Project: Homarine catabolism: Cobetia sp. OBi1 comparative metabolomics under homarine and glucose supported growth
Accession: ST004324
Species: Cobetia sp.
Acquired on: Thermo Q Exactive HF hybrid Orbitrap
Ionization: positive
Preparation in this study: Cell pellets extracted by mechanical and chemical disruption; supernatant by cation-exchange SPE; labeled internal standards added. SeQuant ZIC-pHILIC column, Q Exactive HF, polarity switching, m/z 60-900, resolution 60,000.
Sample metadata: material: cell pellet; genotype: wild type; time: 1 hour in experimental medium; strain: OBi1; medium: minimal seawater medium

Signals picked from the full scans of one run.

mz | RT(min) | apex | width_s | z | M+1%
236.917 | 7.06 | 8.2e3 | 7 | - | -
134.033 | 7.08 | 5.0e4 | 13 | - | -
116.045 | 7.08 | 3.1e4 | 13 | - | -
99.025 | 7.08 | 1.2e4 | 17 | - | -
333.080 | 7.08 | 1.1e4 | 27 | - | -
245.096 | 7.08 | 8.7e3 | 10 | - | -
721.507 | 7.08 | 8.7e3 | 10 | - | -
232.093 | 7.09 | 3.8e4 | 12 | - | -
236.074 | 7.09 | 1.9e4 | 48 | - | -
367.030 | 7.09 | 1.7e4 | 16 | - | -
69.071 | 7.09 | 1.6e4 | 20 | - | -
216.067 | 7.09 | 1.1e4 | 49 | - | -
107.090 | 7.09 | 1.1e4 | 40 | - | -
310.045 | 7.09 | 9.3e3 | 11 | - | -
412.087 | 7.09 | 9.3e3 | 5 | - | -
442.869 | 7.09 | 8.9e3 | 10 | - | -
99.038 | 7.11 | 4.0e4 | 15 | - | -
256.166 | 7.11 | 2.0e4 | 107 | - | -
162.106 | 7.11 | 2.0e4 | 13 | - | -
114.105 | 7.11 | 1.4e4 | 91 | - | -
189.124 | 7.11 | 9.9e3 | 10 | - | -
68.050 | 7.11 | 8.4e3 | 8 | - | -
98.091 | 7.13 | 1.5e4 | 39 | - | -
75.094 | 7.13 | 1.2e4 | 89 | - | -
110.035 | 7.14 | 6.5e4 | 18 | - | -
128.046 | 7.14 | 2.4e4 | 23 | - | -
147.077 | 7.14 | 1.9e4 | 19 | - | -
127.062 | 7.14 | 1.8e4 | 10 | - | -
176.092 | 7.14 | 1.5e4 | 70 | - | -
142.869 | 7.14 | 1.4e4 | 10 | - | -
140.871 | 7.14 | 1.2e4 | 13 | - | -
242.077 | 7.14 | 1.2e4 | 14 | - | -
129.066 | 7.14 | 1.1e4 | 22 | - | -
281.086 | 7.16 | 3.3e4 | 15 | - | -
163.076 | 7.16 | 1.5e4 | 83 | - | -
94.046 | 7.16 | 1.4e4 | 24 | - | -
140.986 | 7.16 | 1.4e4 | 12 | - | -
150.113 | 7.16 | 1.2e4 | 84 | - | -
328.137 | 7.16 | 1.1e4 | 16 | - | -
171.186 | 7.16 | 1.1e4 | 14 | - | -
